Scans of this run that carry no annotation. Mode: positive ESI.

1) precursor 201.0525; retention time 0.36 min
# Strong (over 30%)
98.983, 201.049, 127.013
# Medium (10 to 30%)
80.973
# Weak (up to 10%)
119.069, 183.099, 71.050, 82.990, 159.109, 101.057

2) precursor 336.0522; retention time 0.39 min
# Strong (over 30%)
112.896, 262.758, 237.917, 156.041, 136.940, 138.937, 114.892, 201.932, 236.915
# Medium (10 to 30%)
238.103, 139.941, 260.767, 137.943, 186.829, 238.920, 235.916, 188.822, 234.911
# Weak (up to 10%)
203.945, 254.858, 139.915, 253.856

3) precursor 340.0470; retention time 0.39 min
# Strong (over 30%)
242.079
# Medium (10 to 30%)
183.005
# Weak (up to 10%)
241.996, 114.892, 112.898, 207.986, 166.948, 257.998, 165.969

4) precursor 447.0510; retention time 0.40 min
# Strong (over 30%)
114.892, 348.940, 349.002, 168.949, 112.895, 166.948, 272.832, 349.091, 296.867, 136.939, 116.891
# Medium (10 to 30%)
234.920, 236.914, 270.829, 348.917, 288.804, 251.041, 349.148, 348.898, 218.940, 138.938, 349.134

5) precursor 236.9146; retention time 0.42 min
# Strong (over 30%)
138.938, 136.940, 236.915

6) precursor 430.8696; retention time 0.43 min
# Strong (over 30%)
234.917, 136.940, 332.893
# Medium (10 to 30%)
430.870

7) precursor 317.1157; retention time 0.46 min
# Strong (over 30%)
136.939, 218.943
# Medium (10 to 30%)
317.115, 234.916

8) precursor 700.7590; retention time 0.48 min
# Strong (over 30%)
602.779, 504.800, 308.855, 700.757, 332.895, 425.137, 234.913
# Medium (10 to 30%)
602.875, 602.908, 210.872, 176.872, 406.842, 406.820, 640.771, 640.901, 602.838, 136.939, 540.929
# Weak (up to 10%)
324.966, 670.830, 160.901, 453.171

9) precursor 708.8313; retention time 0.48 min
# Strong (over 30%)
610.852, 512.871, 234.917, 332.894, 708.827, 316.920, 414.904, 453.168
# Medium (10 to 30%)
425.129, 136.940, 218.943, 425.155, 648.950, 528.853
# Weak (up to 10%)
527.084, 548.787, 586.684, 430.874, 550.992, 414.824, 414.933, 176.877

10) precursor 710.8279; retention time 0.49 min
# Strong (over 30%)
710.826, 425.135, 650.786, 176.874
# Medium (10 to 30%)
612.862, 234.916, 552.800, 454.828, 356.858, 514.865, 612.822, 512.864, 552.825, 650.725, 332.900, 414.900, 530.855, 416.870, 334.883, 136.937, 316.905
# Weak (up to 10%)
236.922

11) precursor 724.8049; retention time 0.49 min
# Strong (over 30%)
626.832, 332.896, 724.809, 425.133, 234.914, 528.846, 664.996
# Medium (10 to 30%)
626.888, 430.878, 498.887, 626.747, 664.738, 664.912, 528.828, 339.126, 176.869, 626.708, 426.134, 427.136, 136.941, 664.948, 620.776

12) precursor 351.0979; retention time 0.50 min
# Strong (over 30%)
351.101
# Weak (up to 10%)
252.923, 160.900, 136.938, 124.922, 253.122, 253.077, 253.180, 268.069, 252.912, 176.876, 253.024, 176.866, 268.990, 269.148

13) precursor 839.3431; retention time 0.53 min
# Strong (over 30%)
453.167, 425.136
# Medium (10 to 30%)
839.341

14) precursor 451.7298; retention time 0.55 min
# Strong (over 30%)
435.175, 435.153, 434.171, 416.287
# Medium (10 to 30%)
183.042, 354.080, 395.097
# Weak (up to 10%)
331.146, 147.021, 228.993, 435.195, 416.331, 229.007, 172.206, 433.153, 321.040

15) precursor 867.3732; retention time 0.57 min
# Strong (over 30%)
453.167
# Medium (10 to 30%)
867.372, 454.396
# Weak (up to 10%)
454.724, 454.058, 454.884, 451.729, 455.065

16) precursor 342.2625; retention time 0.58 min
# Strong (over 30%)
342.263
# Medium (10 to 30%)
85.029, 301.141
# Weak (up to 10%)
283.192, 325.246, 181.160, 289.218, 325.161, 307.231, 144.104, 88.110, 307.193, 60.082, 325.198, 144.096, 301.081, 261.226, 121.097, 325.205, 325.281, 163.145, 163.072

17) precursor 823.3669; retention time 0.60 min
# Strong (over 30%)
437.195, 823.367
# Medium (10 to 30%)
409.162
# Weak (up to 10%)
453.172

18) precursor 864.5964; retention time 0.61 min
# Strong (over 30%)
416.218, 453.166, 415.213, 417.222, 432.235, 433.246, 864.604, 450.179
# Medium (10 to 30%)
454.167, 689.665, 434.252, 450.156, 434.238, 450.270, 679.579, 282.139, 119.083, 431.214, 450.205, 432.198, 449.233
# Weak (up to 10%)
691.642

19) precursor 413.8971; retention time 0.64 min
# Strong (over 30%)
119.082, 397.205, 263.136
# Medium (10 to 30%)
135.079, 397.284, 133.062, 280.126, 263.115, 102.126
# Weak (up to 10%)
226.100, 88.114

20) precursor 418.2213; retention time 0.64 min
# Strong (over 30%)
418.219, 119.086, 120.088
# Weak (up to 10%)
121.093, 135.080, 136.084, 401.347, 383.221, 122.095, 283.139, 137.086, 401.309, 297.121, 91.053, 249.105, 401.185, 133.064, 284.155, 117.067, 92.059, 401.273, 107.083

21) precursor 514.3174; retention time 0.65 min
# Strong (over 30%)
514.316
# Medium (10 to 30%)
100.111, 415.212
# Weak (up to 10%)
454.163, 119.084, 281.139, 124.987, 259.061, 479.306, 135.077, 380.117, 83.086, 185.009, 234.049, 319.090, 456.163

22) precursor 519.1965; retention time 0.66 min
# Strong (over 30%)
437.190
# Medium (10 to 30%)
519.193
# Weak (up to 10%)
104.108, 453.169, 459.173

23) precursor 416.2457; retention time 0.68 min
# Strong (over 30%)
119.085, 120.089
# Medium (10 to 30%)
135.080
# Weak (up to 10%)
136.084, 282.141, 133.065, 281.139, 107.086, 91.055, 398.206, 117.070, 296.122

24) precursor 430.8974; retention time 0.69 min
# Strong (over 30%)
133.064, 297.134
# Medium (10 to 30%)
415.213, 279.123, 414.203, 119.086
# Weak (up to 10%)
413.201, 135.080, 396.190, 151.075, 280.128, 263.130, 281.141, 129.055, 264.134, 105.069, 120.088

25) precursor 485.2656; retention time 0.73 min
# Strong (over 30%)
485.265, 71.062
# Weak (up to 10%)
468.362, 283.174, 284.183, 450.342, 453.178

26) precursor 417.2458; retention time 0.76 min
# Strong (over 30%)
119.085, 120.089
# Medium (10 to 30%)
121.092, 135.080
# Weak (up to 10%)
136.083, 283.143, 137.085, 399.205, 282.142, 107.086, 133.065, 134.068, 297.120, 108.088

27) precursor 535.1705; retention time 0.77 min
# Strong (over 30%)
453.168
# Medium (10 to 30%)
535.168, 475.149
# Weak (up to 10%)
437.193

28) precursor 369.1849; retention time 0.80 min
# Strong (over 30%)
313.119, 369.183
# Medium (10 to 30%)
257.057
# Weak (up to 10%)
83.051, 175.014, 227.048, 352.281

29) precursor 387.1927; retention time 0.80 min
# Strong (over 30%)
387.195, 331.131
# Medium (10 to 30%)
370.185, 175.015, 314.123
# Weak (up to 10%)
275.067, 313.119, 231.076, 83.050, 227.049, 105.071, 369.182, 257.052

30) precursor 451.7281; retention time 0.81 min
# Strong (over 30%)
331.134, 395.099, 175.016, 387.206
# Medium (10 to 30%)
433.155, 339.038, 387.191, 434.183, 275.066, 396.099, 231.074, 398.316, 83.054, 434.145, 378.079
# Weak (up to 10%)
435.286, 401.303, 98.991, 391.309, 332.126, 377.107, 435.191

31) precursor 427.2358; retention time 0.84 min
# Strong (over 30%)
427.235
# Medium (10 to 30%)
59.063
# Weak (up to 10%)
410.316, 283.175, 284.175, 119.082, 410.350, 367.265

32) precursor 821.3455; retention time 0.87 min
# Strong (over 30%)
437.192, 407.182, 453.167

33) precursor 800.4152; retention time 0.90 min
# Strong (over 30%)
415.213, 369.183, 432.241, 800.416
# Medium (10 to 30%)
386.211
# Weak (up to 10%)
313.124, 386.233, 119.086, 449.150, 281.143, 251.132, 399.210, 416.225, 522.248, 397.209, 458.178, 416.245, 453.178, 437.198, 414.230, 454.170, 505.211

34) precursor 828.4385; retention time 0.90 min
# Strong (over 30%)
414.228, 397.201, 828.436, 415.212
# Medium (10 to 30%)
432.239, 263.128, 119.085
# Weak (up to 10%)
437.187, 438.203, 741.488, 281.139

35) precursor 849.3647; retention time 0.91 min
# Strong (over 30%)
435.158, 849.373
# Medium (10 to 30%)
453.169, 437.193
# Weak (up to 10%)
416.213, 417.216

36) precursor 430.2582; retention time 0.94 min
# Strong (over 30%)
430.260, 133.064, 251.128, 413.197
# Medium (10 to 30%)
88.112, 279.122
# Weak (up to 10%)
385.205, 395.185, 263.123, 119.084, 115.075, 413.233, 133.104, 151.077, 134.103, 120.088

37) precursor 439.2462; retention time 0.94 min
# Strong (over 30%)
119.085, 439.250, 261.114
# Weak (up to 10%)
133.063, 305.180, 111.042, 319.150, 263.129, 83.049, 117.070

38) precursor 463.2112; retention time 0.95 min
# Strong (over 30%)
463.214
# Medium (10 to 30%)
59.063
# Weak (up to 10%)
381.112, 418.222, 422.177, 422.190, 403.218, 359.194, 365.129, 403.139, 342.034, 446.135, 403.124, 329.196, 421.175, 381.143, 365.145, 120.093, 59.083, 120.085, 147.026, 136.089

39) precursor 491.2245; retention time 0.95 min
# Strong (over 30%)
59.063
# Medium (10 to 30%)
474.210, 429.149, 409.184
# Weak (up to 10%)
283.097, 431.131, 279.121, 416.209, 340.173, 311.187, 120.092, 136.080, 474.278

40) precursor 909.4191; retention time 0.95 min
# Strong (over 30%)
495.214
# Medium (10 to 30%)
909.427, 453.167

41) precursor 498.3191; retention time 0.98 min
# Strong (over 30%)
498.315, 102.126
# Medium (10 to 30%)
372.974, 481.175, 283.180
# Weak (up to 10%)
438.176, 481.387, 100.111, 438.203, 425.123, 101.113, 425.104, 481.362, 438.258, 230.244, 195.043, 309.294, 401.269, 438.301, 133.080, 367.312, 363.180

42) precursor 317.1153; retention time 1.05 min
# Strong (over 30%)
317.115, 282.251
# Medium (10 to 30%)
300.263
# Weak (up to 10%)
281.249, 264.240, 246.230, 299.258, 256.966, 254.257, 257.267, 142.135, 81.070, 141.125, 57.074, 194.165, 109.104, 245.225, 95.085, 155.141, 123.118

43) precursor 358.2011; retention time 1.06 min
# Strong (over 30%)
358.201, 341.095
# Medium (10 to 30%)
313.138, 256.964
# Weak (up to 10%)
149.025, 205.086, 91.055, 173.133, 59.064, 323.267, 341.233, 253.150, 191.142, 309.237, 341.193, 341.274, 281.205, 309.209, 341.258, 281.246, 215.022, 263.238

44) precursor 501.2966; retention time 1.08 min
# Strong (over 30%)
501.297
# Medium (10 to 30%)
59.063, 419.180
# Weak (up to 10%)
445.162, 415.210, 456.307, 484.245, 119.084, 360.258, 419.207, 499.726, 87.092, 397.220, 297.143, 415.234, 381.220, 103.085, 156.133, 133.066, 279.133, 156.146, 135.084

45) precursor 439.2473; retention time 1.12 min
# Strong (over 30%)
439.245, 119.084, 261.113
# Medium (10 to 30%)
133.063
# Weak (up to 10%)
111.045, 129.051, 305.178, 305.125, 380.244, 404.322, 357.248, 239.153, 101.120, 120.111, 389.310, 379.129, 59.064, 214.952, 88.110, 85.029, 83.051

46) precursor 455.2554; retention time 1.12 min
# Strong (over 30%)
455.255
# Medium (10 to 30%)
59.062
# Weak (up to 10%)
438.357, 314.240, 395.158, 283.283, 119.083, 453.752

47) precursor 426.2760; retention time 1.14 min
# Strong (over 30%)
426.271
# Medium (10 to 30%)
285.242, 88.111
# Weak (up to 10%)
373.308, 188.115, 408.255, 119.086, 134.071, 292.150, 187.116, 160.117, 159.111, 133.061, 409.284, 338.184, 365.202, 216.060, 408.234, 391.313, 381.218, 234.118, 59.062

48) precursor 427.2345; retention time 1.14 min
# Strong (over 30%)
427.237
# Medium (10 to 30%)
59.062
# Weak (up to 10%)
119.084, 409.269, 88.114, 293.163, 133.064, 189.116, 395.189, 89.115, 385.198, 187.117, 105.027, 286.243, 367.092, 367.251, 159.110

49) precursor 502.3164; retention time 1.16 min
# Strong (over 30%)
502.314
# Medium (10 to 30%)
88.112, 361.276
# Weak (up to 10%)
59.062, 119.084, 415.220, 420.319, 263.128, 493.845, 261.109, 500.712, 457.282, 485.316, 485.345, 485.253, 361.231, 88.074, 422.385, 305.180, 161.130, 459.203, 135.083

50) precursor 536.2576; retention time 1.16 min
# Strong (over 30%)
519.239
# Medium (10 to 30%)
449.152, 393.088, 105.069, 399.181, 133.065
# Weak (up to 10%)
279.128, 337.029, 281.048, 413.156, 454.170, 279.116, 503.136, 476.034, 415.010

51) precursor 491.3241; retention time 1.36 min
# Strong (over 30%)
491.323, 431.174
# Medium (10 to 30%)
375.110
# Weak (up to 10%)
184.073, 223.051, 335.176, 319.046, 279.113, 271.199, 474.288, 215.144, 59.065, 166.067

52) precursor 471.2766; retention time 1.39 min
# Strong (over 30%)
471.279, 412.253
# Medium (10 to 30%)
119.086, 411.238
# Weak (up to 10%)
411.263, 88.113, 415.207, 59.061, 413.337, 135.080

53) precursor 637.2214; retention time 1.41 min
# Strong (over 30%)
637.222
# Weak (up to 10%)
535.135, 266.976, 59.063, 517.348, 620.430, 581.234, 525.186, 517.366, 349.180, 359.162, 577.207, 310.198, 297.189, 465.235, 359.205, 437.196

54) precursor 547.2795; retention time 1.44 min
# Strong (over 30%)
547.277
# Medium (10 to 30%)
530.375
# Weak (up to 10%)
59.063, 119.086, 184.071, 404.235, 383.143, 486.225, 185.073, 292.232, 403.248, 417.168, 133.081, 413.207, 177.110, 530.274, 199.110, 134.088, 488.238, 487.247, 460.240, 279.135

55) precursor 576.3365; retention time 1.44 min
# Strong (over 30%)
496.422, 479.395, 455.187
# Medium (10 to 30%)
516.238, 533.226, 280.159, 88.111, 298.275, 149.023, 279.154, 518.326, 281.170, 205.082
# Weak (up to 10%)
517.339, 413.275, 435.246, 280.270, 540.260, 459.259, 479.175, 413.303, 479.202

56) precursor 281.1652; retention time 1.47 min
# Strong (over 30%)
151.028, 150.026, 149.023
# Medium (10 to 30%)
281.166, 207.091
# Weak (up to 10%)
206.087, 205.083, 121.028, 123.032, 133.066, 135.086, 239.148, 122.032

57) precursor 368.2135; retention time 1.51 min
# Strong (over 30%)
267.163
# Medium (10 to 30%)
201.127, 327.187, 88.114
# Weak (up to 10%)
368.214, 285.169, 308.181, 350.310, 89.114, 327.219, 102.090, 351.251, 351.231, 351.192, 333.273, 173.126, 267.190

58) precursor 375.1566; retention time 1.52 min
# Strong (over 30%)
375.160, 173.055, 157.100
# Medium (10 to 30%)
142.078, 225.088
# Weak (up to 10%)
141.067, 256.968, 133.064, 274.178, 59.065, 293.210, 129.062, 129.075, 358.281, 357.288, 322.293, 131.094, 129.090, 203.060, 358.189, 81.072, 69.073

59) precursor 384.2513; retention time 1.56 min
# Strong (over 30%)
384.256, 189.126
# Medium (10 to 30%)
302.143, 349.315, 367.320, 133.066, 217.119, 88.110, 301.144
# Weak (up to 10%)
339.203, 171.122, 217.166, 367.274, 119.083, 102.131, 367.348, 59.062, 225.192, 366.322, 349.340, 331.249, 69.072

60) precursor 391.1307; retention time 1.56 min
# Strong (over 30%)
149.023
# Medium (10 to 30%)
391.132, 167.033, 279.162
# Weak (up to 10%)
71.086, 113.134, 57.072, 373.310, 261.146

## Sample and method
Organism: Mus musculus
Run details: material: sciatic nerve; treatment: high-fat diet plus streptozotocin, diet reversed to control; time: 24 weeks of age; strain: C57BL/6
Study: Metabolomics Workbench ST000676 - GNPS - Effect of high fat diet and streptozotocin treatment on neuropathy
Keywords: Metabolomics Workbench, ST000676, MS analysis
